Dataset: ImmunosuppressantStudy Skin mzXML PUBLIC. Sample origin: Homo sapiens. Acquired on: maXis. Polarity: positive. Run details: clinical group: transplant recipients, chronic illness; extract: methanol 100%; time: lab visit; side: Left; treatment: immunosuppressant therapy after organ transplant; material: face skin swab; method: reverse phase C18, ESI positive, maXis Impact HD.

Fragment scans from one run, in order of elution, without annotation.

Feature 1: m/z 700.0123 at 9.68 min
pk 377.215 37 | pk 312.298 230 | pk 311.295 978 | pk 284.266 225 | pk 283.263 1000

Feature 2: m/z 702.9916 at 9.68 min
pk 702.991 1000 | pk 421.241 26 | pk 377.216 34 | pk 333.189 39 | pk 312.298 206 |
pk 311.294 840 | pk 285.270 34 | pk 284.266 186 | pk 283.263 823

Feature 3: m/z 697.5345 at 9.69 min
pk 377.214 30 | pk 312.298 194 | pk 311.295 1000 | pk 284.267 165 | pk 283.263 974

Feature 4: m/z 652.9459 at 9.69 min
pk 652.947 1000 | pk 651.442 70 | pk 651.261 59 | pk 651.185 66 | pk 415.146 54 |
pk 385.221 95 | pk 333.189 66 | pk 315.163 70 | pk 312.296 196 | pk 311.294 652 |
pk 285.274 70 | pk 284.262 109 | pk 283.261 776 | pk 256.235 252 | pk 255.231 537 |
pk 228.207 112 | pk 227.200 816 | pk 177.117 67 | pk 125.056 57 | pk 109.102 59 |
pk 98.059 56 | pk 95.087 120 | pk 81.075 69

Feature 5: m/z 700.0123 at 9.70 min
pk 377.215 31 | pk 312.299 196 | pk 311.295 1000 | pk 284.267 213 | pk 283.264 960

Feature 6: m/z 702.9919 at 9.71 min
pk 702.991 1000 | pk 421.240 32 | pk 377.216 23 | pk 333.188 23 | pk 312.298 173 |
pk 311.295 662 | pk 285.270 22 | pk 284.267 186 | pk 283.263 705

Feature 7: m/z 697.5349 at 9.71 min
pk 312.298 170 | pk 311.295 977 | pk 284.267 171 | pk 283.264 1000

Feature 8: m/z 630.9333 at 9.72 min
pk 630.932 1000 | pk 629.428 88 | pk 628.467 93 | pk 628.060 67 | pk 585.129 60 |
pk 567.389 63 | pk 488.336 60 | pk 377.212 78 | pk 347.217 141 | pk 345.202 104 |
pk 333.182 98 | pk 317.150 60 | pk 315.155 119 | pk 312.299 179 | pk 311.292 411 |
pk 295.898 63 | pk 285.267 73 | pk 284.265 341 | pk 283.264 587 | pk 256.235 154 |
pk 255.231 665 | pk 233.078 76 | pk 228.205 78 | pk 227.201 522 | pk 107.086 63 |
pk 95.088 72

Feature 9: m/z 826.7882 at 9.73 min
pk 823.546 116 | pk 815.839 85 | pk 805.181 55 | pk 790.522 54 | pk 703.005 119 |
pk 680.977 75 | pk 632.612 57 | pk 631.456 54 | pk 626.720 51 | pk 572.818 50 |
pk 515.375 53 | pk 432.213 53 | pk 430.093 50 | pk 377.219 87 | pk 344.889 61 |
pk 333.176 71 | pk 331.165 61 | pk 312.293 82 | pk 296.140 51 | pk 285.269 81 |
pk 284.262 206 | pk 283.262 1000 | pk 283.003 54 | pk 281.246 58 | pk 269.241 67 |
pk 247.234 50 | pk 239.243 60 | pk 234.021 58 | pk 233.026 84 | pk 227.136 58 |
pk 216.917 50 | pk 214.119 62 | pk 177.117 57 | pk 150.135 61 | pk 125.130 57 |
pk 81.075 60

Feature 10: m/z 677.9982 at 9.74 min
pk 377.215 34 | pk 312.297 223 | pk 311.294 858 | pk 285.270 42 | pk 284.267 255 |
pk 283.263 1000

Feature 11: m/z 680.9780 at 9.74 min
pk 680.977 1000 | pk 679.473 32 | pk 377.217 41 | pk 333.188 32 | pk 313.300 46 |
pk 312.298 223 | pk 311.295 837 | pk 284.266 199 | pk 283.263 846 | pk 233.175 28

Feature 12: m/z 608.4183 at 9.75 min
pk 608.418 1000 | pk 606.383 37 | pk 605.470 37 | pk 377.212 63 | pk 347.215 40 |
pk 311.291 176 | pk 284.270 53 | pk 283.262 432 | pk 256.235 56 | pk 255.231 344 |
pk 233.148 41 | pk 228.206 79 | pk 227.199 259 | pk 195.975 58 | pk 174.952 44 |
pk 145.100 39 | pk 135.123 54 | pk 108.092 37 | pk 95.102 39

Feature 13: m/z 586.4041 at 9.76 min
pk 586.403 1000 | pk 583.883 144 | pk 583.402 70 | pk 464.254 72 | pk 457.282 95 |
pk 417.273 84 | pk 416.232 51 | pk 381.026 74 | pk 368.952 100 | pk 357.166 91 |
pk 311.294 88 | pk 295.202 84 | pk 289.177 88 | pk 284.267 104 | pk 283.260 350 |
pk 276.173 70 | pk 263.956 70 | pk 263.162 88 | pk 255.228 239 | pk 254.200 81 |
pk 253.934 74 | pk 233.114 155 | pk 227.197 74 | pk 225.126 74 | pk 166.188 77 |
pk 123.031 91 | pk 112.110 79

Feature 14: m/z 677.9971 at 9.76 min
pk 421.240 38 | pk 377.214 32 | pk 312.297 225 | pk 311.294 987 | pk 284.266 186 |
pk 283.263 1000

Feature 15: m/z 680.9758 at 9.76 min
pk 680.976 1000 | pk 678.465 20 | pk 421.238 23 | pk 377.213 33 | pk 333.187 24 |
pk 313.301 31 | pk 312.297 179 | pk 311.294 610 | pk 285.271 21 | pk 284.265 181 |
pk 283.263 612

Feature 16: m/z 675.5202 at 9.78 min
pk 312.298 154 | pk 311.294 915 | pk 284.266 149 | pk 283.263 1000

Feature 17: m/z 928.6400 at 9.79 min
pk 928.645 34 | pk 285.269 32 | pk 284.266 249 | pk 283.263 1000

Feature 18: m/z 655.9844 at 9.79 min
pk 653.535 106 | pk 421.239 42 | pk 318.176 62 | pk 317.173 164 | pk 312.297 154 |
pk 311.293 760 | pk 284.265 179 | pk 283.263 1000 | pk 177.103 37 | pk 81.071 33

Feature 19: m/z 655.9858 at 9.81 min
pk 653.528 49 | pk 421.243 34 | pk 377.216 48 | pk 317.172 86 | pk 312.298 202 |
pk 311.295 1000 | pk 284.267 202 | pk 283.263 917 | pk 269.246 31 | pk 109.102 31

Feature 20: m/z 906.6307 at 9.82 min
pk 906.630 62 | pk 377.213 33 | pk 311.295 47 | pk 284.266 195 | pk 283.263 1000 |
pk 255.231 36

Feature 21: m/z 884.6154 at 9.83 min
pk 884.618 46 | pk 377.216 33 | pk 284.267 236 | pk 283.264 1000 | pk 255.232 32

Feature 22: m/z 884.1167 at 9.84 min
pk 884.116 43 | pk 285.271 31 | pk 284.268 206 | pk 283.264 1000

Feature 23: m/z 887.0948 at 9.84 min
pk 887.094 505 | pk 885.115 38 | pk 884.616 76 | pk 884.121 39 | pk 377.213 42 |
pk 311.294 40 | pk 285.269 39 | pk 284.267 243 | pk 283.263 1000 | pk 255.231 33

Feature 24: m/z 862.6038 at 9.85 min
pk 862.604 51 | pk 284.267 231 | pk 283.264 1000

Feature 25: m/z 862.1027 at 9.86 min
pk 284.267 195 | pk 283.264 1000

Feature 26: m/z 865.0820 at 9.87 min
pk 865.081 677 | pk 863.104 41 | pk 862.604 80 | pk 862.104 36 | pk 377.215 50 |
pk 311.294 38 | pk 285.269 32 | pk 284.268 249 | pk 283.264 1000

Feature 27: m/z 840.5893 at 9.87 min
pk 840.591 48 | pk 284.267 199 | pk 283.264 1000

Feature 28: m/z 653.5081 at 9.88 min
pk 377.215 32 | pk 312.298 152 | pk 311.295 866 | pk 284.267 213 | pk 283.263 1000 |
pk 269.248 45 | pk 133.086 40

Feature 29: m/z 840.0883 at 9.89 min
pk 840.087 32 | pk 284.267 171 | pk 283.264 1000

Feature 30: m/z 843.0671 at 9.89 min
pk 843.067 812 | pk 841.087 36 | pk 840.584 63 | pk 840.088 35 | pk 377.214 38 |
pk 311.293 30 | pk 285.270 31 | pk 284.267 220 | pk 283.264 1000

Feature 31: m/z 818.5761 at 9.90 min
pk 284.267 225 | pk 283.263 1000

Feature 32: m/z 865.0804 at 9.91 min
pk 865.080 490 | pk 863.106 31 | pk 862.788 32 | pk 862.595 55 | pk 862.535 94 |
pk 862.290 75 | pk 832.345 36 | pk 820.551 35 | pk 515.322 38 | pk 471.290 34 |
pk 455.298 36 | pk 421.240 49 | pk 377.213 72 | pk 333.188 44 | pk 327.288 32 |
pk 312.296 39 | pk 311.294 144 | pk 285.270 88 | pk 284.265 287 | pk 283.263 1000 |
pk 255.232 114 | pk 239.238 31 | pk 133.083 33

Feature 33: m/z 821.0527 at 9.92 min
pk 821.053 1000 | pk 818.574 49 | pk 377.214 37 | pk 311.294 43 | pk 285.270 34 |
pk 284.266 236 | pk 283.263 999

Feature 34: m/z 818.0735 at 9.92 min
pk 818.069 34 | pk 377.214 32 | pk 284.266 197 | pk 283.263 1000

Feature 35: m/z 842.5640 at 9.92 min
pk 842.562 812 | pk 840.587 63 | pk 840.271 37 | pk 840.084 50 | pk 421.240 31 |
pk 377.215 46 | pk 333.187 34 | pk 311.294 77 | pk 285.268 42 | pk 284.266 259 |
pk 283.263 1000 | pk 255.231 55

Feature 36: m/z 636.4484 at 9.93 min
pk 636.449 1000 | pk 634.474 31 | pk 628.555 19 | pk 515.815 25 | pk 513.336 26 |
pk 422.245 27 | pk 377.212 26 | pk 348.216 28 | pk 333.188 32 | pk 318.866 20 |
pk 312.296 66 | pk 311.294 333 | pk 284.265 100 | pk 283.262 469 | pk 269.245 54 |
pk 227.171 18 | pk 223.199 18 | pk 158.970 28 | pk 109.102 18 | pk 95.049 18

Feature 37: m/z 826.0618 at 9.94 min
pk 824.524 48 | pk 824.090 87 | pk 823.902 156 | pk 823.703 269 | pk 823.508 246 |
pk 823.303 141 | pk 823.099 83 | pk 823.056 43 | pk 822.556 311 | pk 822.055 302 |
pk 821.552 67 | pk 815.114 54 | pk 814.711 49 | pk 814.313 41 | pk 797.701 57 |
pk 797.298 47 | pk 797.092 86 | pk 499.324 66 | pk 494.309 41 | pk 457.276 43 |
pk 421.237 85 | pk 419.221 52 | pk 377.212 121 | pk 333.188 52 | pk 312.296 244 |
pk 311.294 718 | pk 309.276 42 | pk 307.215 57 | pk 284.267 236 | pk 283.262 1000 |
pk 283.214 44 | pk 232.131 52 | pk 177.111 68 | pk 137.131 54 | pk 133.086 100 |
pk 117.091 54

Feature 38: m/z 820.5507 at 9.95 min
pk 820.551 1000 | pk 818.573 45 | pk 818.071 40 | pk 805.690 25 | pk 421.242 33 |
pk 377.214 69 | pk 312.296 50 | pk 311.294 188 | pk 284.265 198 | pk 283.263 827

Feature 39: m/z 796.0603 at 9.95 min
pk 421.241 35 | pk 377.214 68 | pk 333.187 37 | pk 312.295 51 | pk 311.294 219 |
pk 284.266 197 | pk 283.263 1000 | pk 226.951 36

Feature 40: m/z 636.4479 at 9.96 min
pk 636.448 748 | pk 634.439 53 | pk 498.900 53 | pk 489.902 43 | pk 421.245 57 |
pk 362.927 98 | pk 336.022 48 | pk 333.172 70 | pk 312.292 87 | pk 311.293 253 |
pk 291.273 43 | pk 284.266 171 | pk 283.263 310 | pk 226.951 1000 | pk 158.963 426 |
pk 90.977 107
